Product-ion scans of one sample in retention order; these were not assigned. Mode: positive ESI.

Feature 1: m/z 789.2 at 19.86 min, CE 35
317.2 / 4
318.2 / 23
329.3 / 2
330.8 / 3
333.1 / 100
375.1 / 23
465.1 / 26
477.1 / 7
495.0 / 10
627.1 / 12
655.4 / 3
656.9 / 9
665.8 / 2
735.5 / 6

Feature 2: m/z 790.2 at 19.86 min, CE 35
318.1 / 15
333.1 / 100
375.1 / 13
465.0 / 12
477.2 / 4
495.0 / 9
627.1 / 7
656.8 / 12

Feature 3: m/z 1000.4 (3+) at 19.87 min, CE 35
896.2 / 16
909.4 / 15
915.4 / 21
920.6 / 38
940.1 / 15
941.2 / 25
945.5 / 16
946.2 / 23
951.3 / 21
954.8 / 16
957.2 / 16
960.4 / 20
963.7 / 18
966.3 / 27
969.2 / 32
970.0 / 49
973.6 / 26
975.6 / 100
976.8 / 18
979.7 / 77
982.7 / 22
983.4 / 18
1298.5 / 15
1308.0 / 17
1316.4 / 26
1317.1 / 23
1380.9 / 19
1418.7 / 16

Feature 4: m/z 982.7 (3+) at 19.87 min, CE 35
883.7 / 18
890.8 / 20
897.1 / 30
902.3 / 41
903.1 / 34
916.8 / 19
921.7 / 30
924.6 / 19
927.7 / 35
936.5 / 24
941.8 / 21
942.8 / 30
945.7 / 82
946.7 / 19
951.6 / 82
956.2 / 23
957.5 / 100
958.7 / 33
959.4 / 23
960.9 / 40
961.5 / 78
964.4 / 55
965.0 / 67
966.5 / 23
967.2 / 35
1280.8 / 48
1289.5 / 74
1391.1 / 68

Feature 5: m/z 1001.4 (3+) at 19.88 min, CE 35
915.2 / 18
920.9 / 38
940.4 / 25
944.8 / 17
946.2 / 41
954.6 / 25
957.7 / 18
958.5 / 21
960.8 / 28
963.6 / 30
964.3 / 37
966.5 / 24
967.2 / 17
969.4 / 32
970.2 / 100
974.2 / 29
975.1 / 20
975.8 / 87
976.9 / 16
979.7 / 33
980.4 / 22
983.2 / 55
985.9 / 24
1316.2 / 25
1317.2 / 41
1380.7 / 17
1418.9 / 33
1419.6 / 22

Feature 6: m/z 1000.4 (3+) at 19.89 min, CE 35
915.0 / 21
920.9 / 27
925.3 / 13
932.5 / 16
934.6 / 19
945.9 / 32
946.6 / 14
951.5 / 18
954.9 / 18
957.1 / 15
958.1 / 15
960.6 / 30
963.8 / 40
966.1 / 26
969.8 / 74
973.6 / 18
975.6 / 100
976.7 / 18
979.4 / 63
980.3 / 18
982.5 / 24
983.3 / 26
985.5 / 17
1282.0 / 14
1307.6 / 22
1316.6 / 49
1330.7 / 17
1418.6 / 30

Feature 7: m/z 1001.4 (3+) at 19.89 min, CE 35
915.6 / 18
921.1 / 31
937.8 / 13
940.6 / 20
946.5 / 26
960.5 / 28
964.2 / 41
966.4 / 24
969.6 / 21
970.4 / 58
974.0 / 12
975.5 / 100
976.3 / 35
977.3 / 13
979.4 / 25
980.1 / 31
983.1 / 43
983.8 / 15
985.4 / 24
1279.6 / 15
1308.0 / 13
1316.7 / 38
1317.6 / 19
1380.6 / 12
1411.1 / 16
1418.6 / 17
1419.5 / 17
1443.7 / 12

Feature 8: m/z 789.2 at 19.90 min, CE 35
318.2 / 16
333.0 / 100
345.2 / 3
357.0 / 4
375.1 / 11
465.2 / 9
495.0 / 14
595.9 / 4
600.7 / 2
627.0 / 7
656.7 / 7
709.8 / 2
731.6 / 3
739.4 / 4
744.1 / 3
760.9 / 2
767.3 / 6
771.8 / 3

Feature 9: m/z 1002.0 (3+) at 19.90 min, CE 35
910.1 / 24
915.8 / 21
921.8 / 51
941.2 / 26
947.4 / 30
952.7 / 24
954.1 / 18
958.2 / 24
961.4 / 31
964.2 / 24
965.1 / 28
967.2 / 33
970.4 / 53
971.1 / 26
974.9 / 16
976.5 / 100
977.6 / 15
980.2 / 69
981.0 / 34
984.0 / 52
985.8 / 15
986.5 / 18
1308.9 / 18
1309.7 / 15
1317.8 / 35
1318.5 / 15
1411.3 / 19
1420.0 / 38

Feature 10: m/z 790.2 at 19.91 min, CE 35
283.1 / 11
318.0 / 12
333.1 / 61
333.9 / 24
421.4 / 19
442.2 / 14
466.1 / 16
467.6 / 20
493.1 / 24
508.2 / 14
512.0 / 24
537.2 / 17
585.3 / 26
604.7 / 16
616.3 / 19
623.3 / 13
633.5 / 48
643.3 / 14
651.5 / 14
682.8 / 25
692.2 / 24
722.3 / 18
735.3 / 56
744.2 / 12
750.4 / 35
763.4 / 100
768.7 / 21
771.3 / 19

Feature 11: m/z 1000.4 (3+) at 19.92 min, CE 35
911.6 / 12
921.3 / 20
934.8 / 13
940.1 / 13
945.8 / 20
946.5 / 20
951.3 / 14
958.6 / 13
960.7 / 19
962.9 / 14
963.9 / 28
966.3 / 40
969.4 / 50
970.2 / 35
975.5 / 100
979.4 / 46
980.0 / 50
982.9 / 40
985.5 / 15
1299.7 / 11
1307.7 / 20
1308.5 / 14
1316.7 / 24
1317.4 / 12
1329.5 / 11
1410.5 / 12
1418.4 / 28
1443.7 / 21

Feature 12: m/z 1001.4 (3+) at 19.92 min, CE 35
909.5 / 13
911.7 / 18
921.3 / 37
934.3 / 17
945.0 / 13
946.4 / 23
947.1 / 13
951.8 / 21
957.2 / 12
960.4 / 13
963.0 / 30
964.0 / 23
970.0 / 80
973.7 / 16
975.8 / 100
979.7 / 68
980.7 / 21
983.1 / 25
983.7 / 41
985.5 / 29
1316.8 / 23
1317.5 / 30
1380.0 / 13
1399.3 / 13
1416.8 / 13
1418.9 / 22
1419.8 / 21
1444.3 / 16

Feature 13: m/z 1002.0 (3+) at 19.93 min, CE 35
910.1 / 22
915.7 / 21
921.4 / 42
937.5 / 25
941.0 / 29
946.7 / 28
947.4 / 22
952.5 / 22
953.5 / 15
961.1 / 28
962.0 / 28
963.6 / 15
964.8 / 88
967.1 / 41
970.3 / 55
971.1 / 23
976.5 / 100
977.6 / 24
980.3 / 71
981.0 / 27
983.6 / 59
984.3 / 16
986.1 / 19
1317.1 / 15
1318.0 / 48
1370.3 / 14
1411.6 / 16
1420.0 / 22

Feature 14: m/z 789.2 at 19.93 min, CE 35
316.9 / 3
318.2 / 15
333.1 / 100
374.7 / 3
375.3 / 8
477.0 / 3
495.0 / 10
627.1 / 3
656.7 / 3
707.2 / 2
744.0 / 3

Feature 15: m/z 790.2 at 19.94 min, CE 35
289.0 / 14
333.1 / 100
334.1 / 9
376.3 / 14
383.3 / 8
408.2 / 11
420.2 / 18
508.5 / 26
560.2 / 32
573.5 / 12
628.4 / 27
630.4 / 9
658.9 / 29
696.3 / 10
715.3 / 15
723.3 / 14
730.5 / 22
739.7 / 54
740.8 / 9
744.3 / 74
744.9 / 25
755.4 / 15
758.2 / 48
762.2 / 8
763.3 / 19
765.1 / 40
766.6 / 30
773.8 / 9

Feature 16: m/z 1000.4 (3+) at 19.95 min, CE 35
915.0 / 15
920.6 / 10
921.2 / 11
934.4 / 14
940.5 / 30
945.7 / 16
946.4 / 14
951.7 / 19
952.7 / 11
954.9 / 20
960.5 / 29
962.9 / 22
963.8 / 28
966.3 / 23
969.4 / 43
970.1 / 49
975.5 / 100
979.5 / 52
982.8 / 32
985.0 / 11
1262.6 / 17
1299.5 / 11
1316.5 / 37
1317.5 / 11
1367.1 / 15
1409.8 / 12
1418.3 / 24
1419.1 / 18

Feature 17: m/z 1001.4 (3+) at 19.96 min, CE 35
909.6 / 15
912.1 / 15
921.1 / 62
934.6 / 17
941.0 / 19
945.4 / 14
946.1 / 29
955.3 / 19
957.4 / 18
958.2 / 27
960.8 / 21
964.2 / 67
966.5 / 17
969.7 / 37
970.3 / 100
975.5 / 78
976.4 / 54
977.4 / 41
979.7 / 90
983.1 / 71
983.8 / 27
985.3 / 15
986.3 / 19
1308.0 / 17
1308.9 / 24
1316.4 / 14
1317.2 / 46
1410.1 / 16

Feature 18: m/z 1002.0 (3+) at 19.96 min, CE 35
916.0 / 15
921.5 / 44
946.6 / 17
953.2 / 20
956.0 / 15
957.2 / 13
958.7 / 22
961.2 / 27
963.8 / 19
964.8 / 36
967.0 / 33
970.5 / 67
971.5 / 12
975.3 / 14
976.4 / 100
977.8 / 17
980.1 / 23
980.8 / 38
983.9 / 58
986.2 / 16
1280.3 / 17
1309.4 / 14
1318.0 / 50
1336.1 / 13
1408.4 / 15
1411.1 / 28
1419.7 / 15
1420.6 / 21

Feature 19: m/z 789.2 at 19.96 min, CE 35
317.0 / 6
318.0 / 14
333.2 / 100
375.0 / 5
465.0 / 11
479.1 / 2
495.1 / 6
516.1 / 2
527.9 / 3
656.9 / 4
677.3 / 5
678.8 / 3
687.4 / 2
697.7 / 5
705.2 / 2
717.1 / 2
739.7 / 5
741.8 / 2
744.0 / 5
765.1 / 4

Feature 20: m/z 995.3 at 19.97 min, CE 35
318.0 / 14
333.1 / 100
339.0 / 45
375.1 / 18
495.0 / 21
500.9 / 84
543.1 / 15
828.7 / 15
848.1 / 34
868.9 / 17
870.3 / 18
872.3 / 14
915.8 / 28
925.2 / 23
940.1 / 25
940.9 / 54
946.4 / 14
951.2 / 33
952.4 / 54
954.2 / 13
954.9 / 28
960.3 / 25
961.1 / 39
963.7 / 54
964.8 / 38
969.6 / 40
973.8 / 23
976.4 / 20

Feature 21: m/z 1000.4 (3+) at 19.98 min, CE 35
890.4 / 19
913.9 / 18
915.1 / 23
920.9 / 77
924.0 / 19
940.2 / 33
944.1 / 19
946.4 / 25
957.8 / 23
960.3 / 26
963.6 / 33
964.5 / 20
966.1 / 34
969.8 / 87
970.7 / 17
973.6 / 16
975.5 / 74
977.2 / 21
979.7 / 100
982.7 / 39
983.4 / 44
985.5 / 26
1297.3 / 16
1308.2 / 28
1316.7 / 48
1380.7 / 16
1418.9 / 38
1435.0 / 35

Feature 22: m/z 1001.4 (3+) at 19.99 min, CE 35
896.9 / 13
909.4 / 14
915.3 / 16
921.1 / 34
926.2 / 13
940.6 / 24
946.2 / 25
951.6 / 16
952.5 / 19
957.4 / 18
960.4 / 14
963.1 / 14
964.2 / 35
966.9 / 13
970.0 / 100
971.0 / 14
975.6 / 83
976.7 / 14
979.7 / 40
982.3 / 16
983.2 / 46
985.4 / 15
1279.4 / 15
1299.6 / 15
1308.0 / 20
1317.0 / 40
1381.1 / 18
1419.3 / 22

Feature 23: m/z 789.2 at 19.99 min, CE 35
317.1 / 4
318.1 / 20
333.1 / 100
375.2 / 4
465.2 / 5
477.0 / 3
495.0 / 7
627.1 / 2
656.8 / 7
749.8 / 2

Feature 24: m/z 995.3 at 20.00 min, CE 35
317.9 / 15
333.1 / 100
338.5 / 16
339.2 / 54
375.4 / 17
465.2 / 9
495.1 / 16
500.5 / 26
684.7 / 10
763.7 / 20
786.5 / 11
808.4 / 13
816.5 / 10
832.8 / 19
858.2 / 15
867.4 / 34
894.6 / 12
896.1 / 14
900.4 / 20
905.9 / 17
937.0 / 16
946.6 / 25
949.7 / 24
956.3 / 11
969.2 / 18
970.6 / 17
973.2 / 18
976.5 / 38

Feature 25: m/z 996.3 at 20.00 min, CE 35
339.0 / 19
781.1 / 10
807.3 / 10
812.0 / 13
814.5 / 18
859.8 / 9
876.6 / 20
877.7 / 15
897.3 / 8
901.0 / 9
902.8 / 31
916.2 / 11
926.2 / 20
928.7 / 25
938.1 / 9
940.1 / 22
941.0 / 16
941.8 / 18
947.8 / 12
952.8 / 14
955.1 / 15
959.1 / 12
961.2 / 55
964.6 / 12
970.8 / 100
976.5 / 12
978.1 / 24
980.8 / 22

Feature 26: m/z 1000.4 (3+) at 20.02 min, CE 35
890.1 / 15
895.9 / 17
909.3 / 16
920.6 / 34
946.1 / 19
951.1 / 16
953.2 / 15
958.0 / 36
960.1 / 22
963.5 / 51
964.3 / 19
966.2 / 28
968.2 / 15
969.6 / 85
970.4 / 17
974.0 / 17
975.7 / 100
977.0 / 29
979.1 / 20
979.8 / 49
982.4 / 29
983.1 / 45
1307.9 / 15
1316.6 / 43
1317.5 / 19
1410.2 / 23
1418.6 / 22
1444.0 / 16

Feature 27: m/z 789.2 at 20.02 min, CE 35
317.3 / 5
318.1 / 17
333.1 / 100
375.2 / 5
465.1 / 6
477.2 / 4
495.0 / 5
627.3 / 2
656.9 / 6
773.3 / 2

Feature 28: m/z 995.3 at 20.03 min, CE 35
333.1 / 100
338.5 / 14
339.2 / 44
357.1 / 20
375.1 / 28
441.1 / 15
484.3 / 24
495.3 / 45
501.2 / 62
533.1 / 44
538.8 / 36
669.3 / 21
713.2 / 31
720.6 / 16
724.1 / 21
733.2 / 25
832.4 / 14
864.4 / 23
895.0 / 22
945.9 / 49
957.4 / 15
958.9 / 22
964.3 / 26
967.9 / 25
970.3 / 40
972.9 / 73
975.9 / 36
976.5 / 29

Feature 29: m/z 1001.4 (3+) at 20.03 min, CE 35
901.9 / 19
915.2 / 24
921.1 / 44
934.4 / 21
940.6 / 24
946.5 / 33
952.2 / 18
954.4 / 17
956.9 / 28
958.2 / 21
960.6 / 32
964.2 / 66
965.2 / 19
966.3 / 32
969.9 / 81
975.3 / 20
976.0 / 100
977.1 / 26
979.8 / 73
983.1 / 43
985.5 / 37
1299.2 / 17
1307.6 / 18
1308.6 / 28
1316.8 / 34
1317.5 / 23
1410.1 / 30
1419.8 / 20

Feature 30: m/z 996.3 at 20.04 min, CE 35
316.9 / 40
334.0 / 54
545.0 / 41
677.0 / 27
687.0 / 53
713.6 / 25
855.3 / 64
863.2 / 86
872.9 / 25
882.0 / 31
891.2 / 23
897.1 / 31
906.2 / 73
909.8 / 62
916.0 / 22
917.9 / 52
924.4 / 26
927.1 / 23
937.3 / 100
941.9 / 82
956.0 / 38
958.0 / 44
961.1 / 63
967.5 / 39
969.7 / 35
971.4 / 69
974.5 / 38
975.4 / 28

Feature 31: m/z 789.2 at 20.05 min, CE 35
317.2 / 3
318.2 / 17
333.1 / 100
375.0 / 5
465.0 / 4
477.1 / 3
493.1 / 2
494.9 / 10
626.9 / 3
656.7 / 5
688.9 / 3
739.9 / 2
753.5 / 8
767.7 / 2
771.0 / 3

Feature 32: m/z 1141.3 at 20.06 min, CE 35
1011.4 / 6
1012.6 / 3
1054.5 / 4
1081.8 / 19
1082.5 / 100
1083.6 / 37
1112.5 / 4
1122.4 / 40
1123.6 / 17

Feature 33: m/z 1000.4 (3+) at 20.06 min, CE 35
913.5 / 13
915.3 / 24
920.7 / 24
937.0 / 15
940.4 / 28
946.1 / 30
950.9 / 22
951.7 / 16
954.7 / 13
957.4 / 14
960.7 / 27
962.4 / 14
963.3 / 17
964.1 / 23
965.8 / 19
966.6 / 22
969.7 / 66
970.9 / 29
975.4 / 100
976.1 / 39
979.5 / 77
983.1 / 42
1307.3 / 17
1316.5 / 44
1366.9 / 14
1409.9 / 21
1418.8 / 23
1429.0 / 13

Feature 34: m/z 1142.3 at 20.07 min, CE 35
967.6 / 2
1012.7 / 4
1013.5 / 2
1055.3 / 5
1056.5 / 2
1081.8 / 4
1083.4 / 100
1084.6 / 21
1113.5 / 3
1123.7 / 49
1124.6 / 9

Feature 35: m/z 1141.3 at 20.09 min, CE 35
915.5 / 3
941.8 / 2
954.2 / 2
1011.3 / 5
1012.5 / 3
1054.3 / 5
1081.8 / 22
1082.5 / 100
1083.6 / 59
1113.7 / 3
1122.4 / 43
1123.6 / 24

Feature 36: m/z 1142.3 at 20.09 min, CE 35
881.5 / 2
962.6 / 2
1012.9 / 6
1055.5 / 5
1082.7 / 14
1083.5 / 100
1084.6 / 22
1113.7 / 2
1114.8 / 3
1123.6 / 36
1124.6 / 7

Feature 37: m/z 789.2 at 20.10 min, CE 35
318.1 / 20
333.2 / 100
375.0 / 6
465.0 / 4
494.9 / 5
626.9 / 6
656.9 / 10
687.4 / 4
693.4 / 2
694.3 / 3
716.2 / 4
724.7 / 2
728.9 / 2
732.0 / 2
734.5 / 2
748.5 / 4
752.1 / 5
757.5 / 4
762.5 / 3
768.7 / 3
771.1 / 3

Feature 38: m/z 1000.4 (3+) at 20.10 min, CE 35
909.1 / 12
914.8 / 15
920.7 / 34
922.2 / 12
934.3 / 12
936.6 / 12
943.5 / 10
945.6 / 26
946.4 / 15
951.2 / 10
960.3 / 29
963.8 / 47
969.4 / 44
970.2 / 20
971.8 / 14
973.9 / 14
975.5 / 100
976.6 / 11
979.7 / 74
981.4 / 12
983.1 / 55
1225.8 / 12
1296.3 / 12
1316.1 / 22
1316.8 / 38
1392.4 / 14
1418.0 / 11
1418.9 / 19

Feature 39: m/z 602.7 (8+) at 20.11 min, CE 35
396.5 / 4
561.0 / 11
633.8 / 4
637.9 / 5
641.1 / 7
643.8 / 9
648.5 / 3
651.8 / 11
653.3 / 4
655.1 / 5
657.6 / 32
660.2 / 100
661.4 / 3
668.1 / 3
671.8 / 7
674.3 / 18
678.1 / 5
691.0 / 8
692.2 / 4
698.2 / 3
742.8 / 2
745.5 / 3
765.0 / 9
765.9 / 3
769.3 / 3
792.6 / 3
797.2 / 3
814.8 / 2

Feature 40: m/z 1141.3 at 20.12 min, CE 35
1011.7 / 7
1054.5 / 5
1081.9 / 14
1082.5 / 100
1083.6 / 49
1112.5 / 2
1113.6 / 2
1122.5 / 54
1123.6 / 19

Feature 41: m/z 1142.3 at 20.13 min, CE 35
1012.6 / 6
1082.2 / 8
1083.5 / 100
1084.6 / 30
1106.5 / 3
1123.5 / 53
1124.5 / 19

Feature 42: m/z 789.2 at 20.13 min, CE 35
317.0 / 3
318.1 / 26
333.1 / 100
375.0 / 5
464.8 / 2
477.1 / 6
495.2 / 6
564.6 / 2
590.4 / 2
626.9 / 4
657.0 / 7
679.0 / 3
680.6 / 2
690.1 / 6
696.8 / 3
728.5 / 5
738.2 / 3
742.1 / 3
762.0 / 3
768.2 / 2
769.7 / 6
770.4 / 5
771.3 / 3
773.6 / 2
775.0 / 3

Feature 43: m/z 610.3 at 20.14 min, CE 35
174.1 / 3
192.2 / 2
195.2 / 18
224.2 / 3
236.2 / 9
336.2 / 3
348.3 / 3
365.2 / 13
366.2 / 5
368.1 / 12
369.3 / 3
380.2 / 2
397.2 / 93
398.2 / 27
413.3 / 2
434.1 / 4
436.1 / 12
437.1 / 3
448.1 / 100
449.1 / 25
577.2 / 21
578.2 / 9
592.3 / 3

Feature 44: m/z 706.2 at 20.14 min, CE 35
606.8 / 100
612.0 / 20
650.2 / 35
658.3 / 49
666.5 / 21
668.5 / 19
680.3 / 27
682.1 / 39
683.1 / 29
683.9 / 58
687.7 / 21
694.0 / 20

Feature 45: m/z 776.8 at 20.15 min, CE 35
593.9 / 25
606.8 / 100
607.6 / 47
682.7 / 35
718.6 / 52
740.4 / 25
748.2 / 52
749.2 / 35
752.1 / 76
759.9 / 55
764.3 / 22

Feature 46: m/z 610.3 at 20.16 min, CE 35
174.1 / 3
192.2 / 2
195.1 / 17
224.2 / 3
236.1 / 8
336.2 / 2
348.3 / 2
365.2 / 12
366.2 / 3
368.2 / 10
369.3 / 2
397.2 / 94
398.2 / 22
434.2 / 3
436.1 / 15
437.1 / 2
448.1 / 100
449.1 / 23
577.2 / 23
578.3 / 7
591.2 / 3
592.3 / 2

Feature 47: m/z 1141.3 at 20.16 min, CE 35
1011.4 / 6
1012.5 / 2
1054.5 / 5
1082.3 / 100
1083.6 / 36
1112.4 / 3
1122.5 / 35
1123.6 / 21

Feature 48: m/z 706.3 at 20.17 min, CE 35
396.4 / 45
595.0 / 37
606.8 / 100
607.5 / 56
612.1 / 49
658.2 / 81
660.9 / 45
680.0 / 48
682.4 / 63
683.4 / 43
686.2 / 40

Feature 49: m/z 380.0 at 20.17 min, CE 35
310.0 / 6
311.1 / 30
312.0 / 100

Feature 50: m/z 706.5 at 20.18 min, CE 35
593.5 / 27
606.9 / 100
612.0 / 34
646.6 / 25
650.5 / 25
658.3 / 35
659.1 / 21
666.2 / 21
682.6 / 33
683.7 / 42
686.2 / 22
690.7 / 22

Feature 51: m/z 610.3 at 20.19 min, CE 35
174.2 / 3
192.0 / 3
195.1 / 17
224.1 / 3
236.2 / 8
336.2 / 2
348.1 / 2
365.2 / 14
366.2 / 5
368.2 / 10
369.2 / 3
397.2 / 94
398.2 / 24
434.2 / 3
436.1 / 13
437.2 / 3
448.2 / 100
449.2 / 20
577.2 / 22
578.3 / 8
591.2 / 3
592.2 / 4

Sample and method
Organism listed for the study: Spinacia oleracea
Acquired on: LTQ-FT (Thermo Fisher Scientific)
Sample: tissue: leaf; cultivar: Nihon; treatment: no film
Accession: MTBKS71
